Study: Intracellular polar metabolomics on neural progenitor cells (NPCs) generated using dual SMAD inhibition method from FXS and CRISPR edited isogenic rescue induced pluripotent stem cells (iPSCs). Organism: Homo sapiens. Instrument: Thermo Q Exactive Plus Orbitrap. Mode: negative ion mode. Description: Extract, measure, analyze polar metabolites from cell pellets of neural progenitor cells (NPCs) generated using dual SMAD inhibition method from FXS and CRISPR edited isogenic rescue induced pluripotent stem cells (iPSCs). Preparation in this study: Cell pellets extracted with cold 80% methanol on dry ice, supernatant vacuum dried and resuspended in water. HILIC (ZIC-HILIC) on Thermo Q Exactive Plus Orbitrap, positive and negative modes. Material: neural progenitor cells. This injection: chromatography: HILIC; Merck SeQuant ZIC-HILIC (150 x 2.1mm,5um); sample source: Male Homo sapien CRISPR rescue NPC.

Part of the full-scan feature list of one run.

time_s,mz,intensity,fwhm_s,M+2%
674,83.024,1.1e6,4,-
675,125.023,3.9e6,7,-
675,252.924,1.4e6,24,-
677,101.023,2.3e6,29,-
677,135.944,1.4e6,11,-
677,312.891,1.1e6,22,-
678,117.018,1.6e6,19,-
680,304.079,2.2e6,11,-
681,481.978,1.3e6,14,4
684,94.979,1.7e7,4,-
684,117.018,2.3e6,6,-
684,85.028,1.3e6,6,-
684,133.051,1.1e6,24,-
684,95.979,9.4e5,6,-
687,172.957,7.0e6,17,-
687,154.946,2.7e6,17,-
688,94.979,1.7e7,4,-
690,106.040,6.8e6,22,-
690,132.056,1.9e6,22,-
690,109.039,1.8e6,27,-
690,121.051,1.0e6,20,-
690,91.029,1.0e6,20,-
690,122.035,1.0e6,19,-
691,94.979,1.9e7,4,-
691,76.969,4.5e6,42,-
691,422.088,1.3e6,10,4
697,172.957,1.1e7,10,-
698,76.969,5.0e6,7,-
700,94.979,2.0e7,12,-
701,172.957,1.1e7,12,-
703,133.013,2.9e6,19,-
711,94.979,1.8e7,16,-
711,579.028,2.7e6,10,5
711,135.944,2.5e6,45,-
713,406.903,2.6e6,46,-
717,172.957,9.7e6,9,-
719,484.880,1.0e6,45,-
719,521.984,9.2e5,16,3
724,133.013,2.5e6,13,-
728,76.969,4.7e6,9,-
